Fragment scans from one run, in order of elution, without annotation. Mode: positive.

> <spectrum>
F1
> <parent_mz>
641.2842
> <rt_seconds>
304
#m/z (Th)	int
641.281	1.00
639.333	0.33
263.083	0.24
227.128	0.24
453.177	0.23
454.188	0.23
245.071	0.20
227.059	0.11
301.098	0.09
397.203	0.08
469.249	0.08
228.126	0.08
471.194	0.08
638.350	0.07
285.099	0.07
455.235	0.07
137.137	0.07
409.226	0.06
623.347	0.06
609.313	0.06
207.137	0.06
397.163	0.06
451.337	0.06
453.244	0.06
125.097	0.05
229.140	0.05
223.072	0.05
225.116	0.05

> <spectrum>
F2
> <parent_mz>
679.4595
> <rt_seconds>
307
#m/z (Th)	int
679.460	1.00
677.355	0.02
676.514	0.01
677.430	0.01
227.126	0.01
184.074	0.01
453.246	0.01
267.120	0.01
641.358	0.01
365.229	0.01
676.397	0.01
623.350	0.01
337.203	0.01
624.349	0.01
209.081	0.01
415.245	0.01
369.232	0.01
237.108	0.01
277.214	0.01
493.238	0.01
661.350	0.01
675.517	0.01
233.180	0.01
493.277	0.01
125.098	0.01
163.118	0.01
465.224	0.01
471.261	0.01

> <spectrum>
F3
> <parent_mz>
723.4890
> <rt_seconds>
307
#m/z (Th)	int
723.487	1.00
184.075	0.07
720.434	0.05
721.362	0.04
409.217	0.04
721.415	0.03
720.374	0.03
83.047	0.03
721.468	0.03
720.531	0.03
398.232	0.02
133.101	0.02
281.158	0.02
705.421	0.02
375.168	0.02
419.232	0.02
443.277	0.02
195.105	0.02
603.036	0.02
687.377	0.02
463.271	0.02
257.154	0.02
121.104	0.02
275.152	0.02
293.196	0.02
335.179	0.02
402.242	0.02
498.320	0.02

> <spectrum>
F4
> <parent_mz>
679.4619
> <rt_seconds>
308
#m/z (Th)	int
679.461	1.00
677.340	0.02
677.373	0.02
676.499	0.02
677.412	0.01
365.228	0.01
676.371	0.01
184.074	0.01
227.129	0.01
623.328	0.01
623.363	0.01
455.267	0.01
677.469	0.01
163.108	0.01

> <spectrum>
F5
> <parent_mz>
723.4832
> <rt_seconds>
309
#m/z (Th)	int
723.488	1.00
721.399	0.17
184.073	0.12
409.216	0.05
465.293	0.04
720.401	0.04
153.093	0.04
290.209	0.04
706.416	0.03
184.042	0.03
709.366	0.03
125.094	0.03
363.233	0.03
605.379	0.03
410.208	0.03
190.121	0.03
238.081	0.03
433.266	0.03
708.409	0.03
209.083	0.03
372.244	0.03
141.090	0.03
303.235	0.03
265.127	0.03
537.336	0.03
157.100	0.03
227.125	0.03
242.082	0.03

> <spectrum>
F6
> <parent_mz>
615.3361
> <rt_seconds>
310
#m/z (Th)	int
612.336	1.00
613.337	0.93
227.126	0.84
597.329	0.58
598.329	0.49
427.233	0.49
239.127	0.44
409.225	0.41
579.311	0.39
410.234	0.33
599.339	0.32
615.345	0.25
423.229	0.24
125.096	0.23
595.306	0.22
580.292	0.22
411.233	0.20
571.327	0.18
391.217	0.18
581.334	0.17
424.244	0.16
283.158	0.15
143.105	0.15
387.223	0.14
401.229	0.14
137.101	0.14
453.251	0.14
577.369	0.14

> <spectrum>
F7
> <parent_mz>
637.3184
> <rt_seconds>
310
#m/z (Th)	int
637.319	1.00
635.383	0.34
635.346	0.32
634.353	0.16
153.092	0.12
137.097	0.12
335.217	0.10
227.131	0.10
449.214	0.10
321.203	0.10
417.217	0.10
603.394	0.09
634.414	0.09
315.092	0.08
393.223	0.08
437.209	0.08
451.225	0.08
569.382	0.08
445.293	0.08
463.231	0.08
329.171	0.08
281.134	0.07
443.271	0.07
457.320	0.07
598.370	0.07
231.083	0.07
617.329	0.07
149.092	0.07

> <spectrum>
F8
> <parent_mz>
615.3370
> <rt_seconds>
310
#m/z (Th)	int
612.345	1.00
427.234	0.62
613.352	0.52
597.327	0.52
227.129	0.46
579.309	0.46
615.344	0.42
441.250	0.24
409.227	0.22
355.215	0.21
598.333	0.21
580.320	0.20
137.100	0.18
189.108	0.18
428.238	0.18
411.232	0.17
613.391	0.17
561.320	0.17
335.220	0.16
401.215	0.16
581.329	0.16
596.321	0.16
239.129	0.15
253.147	0.15
439.217	0.15
213.114	0.14
143.106	0.14
173.120	0.14

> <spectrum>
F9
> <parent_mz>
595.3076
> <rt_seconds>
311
#m/z (Th)	int
595.310	1.00
593.324	0.60
592.299	0.16
592.380	0.16
407.198	0.11
137.060	0.10
211.097	0.10
125.096	0.08
189.112	0.08
227.137	0.08
228.133	0.08
165.053	0.07
207.103	0.06
219.136	0.06
111.084	0.06
173.098	0.06
313.198	0.06
101.056	0.06
265.147	0.06
297.194	0.06
579.326	0.06
593.438	0.06
194.121	0.05
308.132	0.05
577.366	0.05
184.083	0.05
311.162	0.05
135.081	0.05

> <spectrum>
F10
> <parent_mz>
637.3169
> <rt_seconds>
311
#m/z (Th)	int
637.320	1.00
635.371	0.45
635.403	0.44
634.394	0.22
635.287	0.21
634.357	0.20
633.395	0.15
93.071	0.12
323.224	0.11
599.346	0.11
335.184	0.09
429.231	0.09
95.034	0.09
249.149	0.09
437.211	0.08
462.151	0.08
211.095	0.08
314.177	0.08
215.094	0.08
443.276	0.08
618.371	0.08
164.048	0.08
619.402	0.07
193.126	0.07
352.180	0.07
546.085	0.07
135.118	0.07
143.113	0.07

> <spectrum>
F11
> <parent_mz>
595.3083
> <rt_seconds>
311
#m/z (Th)	int
595.308	1.00
593.334	0.29
592.372	0.13
407.217	0.07
265.147	0.07
155.105	0.05
227.129	0.05
149.093	0.04
575.363	0.04
165.094	0.04
579.322	0.04
412.336	0.04
421.221	0.04
337.107	0.04
387.243	0.04
557.331	0.04
207.140	0.04
125.093	0.03
143.110	0.03
557.369	0.03
467.233	0.03
377.229	0.03
247.083	0.03
408.208	0.03
163.111	0.03
535.326	0.03
195.100	0.03
395.233	0.03

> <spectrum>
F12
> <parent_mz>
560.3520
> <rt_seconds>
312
#m/z (Th)	int
227.127	1.00
245.136	0.90
558.322	0.77
557.344	0.74
373.222	0.66
135.077	0.58
209.114	0.53
541.335	0.52
125.095	0.50
351.201	0.48
400.239	0.48
421.261	0.48
163.115	0.47
355.213	0.47
558.370	0.46
111.083	0.44
191.108	0.44
345.203	0.43
369.197	0.43
163.074	0.42
317.167	0.42
460.205	0.42
403.251	0.41
337.203	0.39
139.045	0.39
447.270	0.37
293.213	0.36
235.131	0.35
